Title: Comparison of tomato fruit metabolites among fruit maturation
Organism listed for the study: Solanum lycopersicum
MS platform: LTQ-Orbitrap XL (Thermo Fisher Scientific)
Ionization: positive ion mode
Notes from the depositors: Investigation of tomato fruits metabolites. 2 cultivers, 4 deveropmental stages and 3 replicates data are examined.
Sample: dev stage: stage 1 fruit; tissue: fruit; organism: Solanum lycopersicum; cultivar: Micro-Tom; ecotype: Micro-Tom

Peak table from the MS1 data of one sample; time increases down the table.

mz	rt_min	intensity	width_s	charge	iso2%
1017.763	24.95	2.1e5	10	-	-
195.088	24.95	2.1e5	37	-	-
1090.246	24.95	1.6e5	13	2	-
1174.497	24.95	1.5e5	10	-	-
954.154	24.95	1.4e5	11	-	-
1018.097	24.95	1.2e5	9	-	-
1196.606	24.95	1.2e5	9	1	-
1091.677	24.95	1.1e5	6	-	-
1094.108	24.95	1.1e5	10	-	-
1092.893	24.95	1.0e5	5	-	-
1271.785	24.95	1.0e5	11	-	-
1017.496	24.95	9.9e4	8	3	-
1176.963	24.95	9.0e4	8	1	-
1096.551	24.95	8.4e4	5	-	-
1279.047	24.95	8.2e4	6	-	-
1176.575	24.95	7.4e4	10	-	-
1094.181	24.95	6.9e4	9	-	-
1274.625	24.95	6.3e4	8	-	-
1277.796	24.95	6.1e4	14	-	-
1090.103	24.95	6.1e4	8	-	-
1279.132	24.95	5.6e4	13	-	-
303.050	24.95	5.5e4	9	-	-
1392.230	24.95	5.3e4	8	-	-
1020.098	24.95	5.1e4	11	-	-
1272.455	24.95	5.0e4	8	-	-
1274.873	24.95	4.4e4	13	-	-
1091.890	24.95	4.3e4	15	-	-
1090.461	24.98	2.3e5	9	1	-
1017.629	24.98	2.0e5	9	-	-
1017.562	24.98	1.3e5	7	-	-
898.145	24.98	1.3e5	6	-	-
1271.954	24.98	1.0e5	8	-	-
954.529	24.98	9.9e4	12	-	-
1062.548	24.98	9.6e4	8	2	-
1272.036	24.98	9.2e4	10	1	-
1018.232	24.98	6.8e4	11	-	-
1272.203	24.98	5.1e4	6	-	-
1273.623	24.98	4.9e4	9	-	-
1092.107	24.98	4.2e4	10	-	-
649.218	25.00	1.5e5	12	-	-
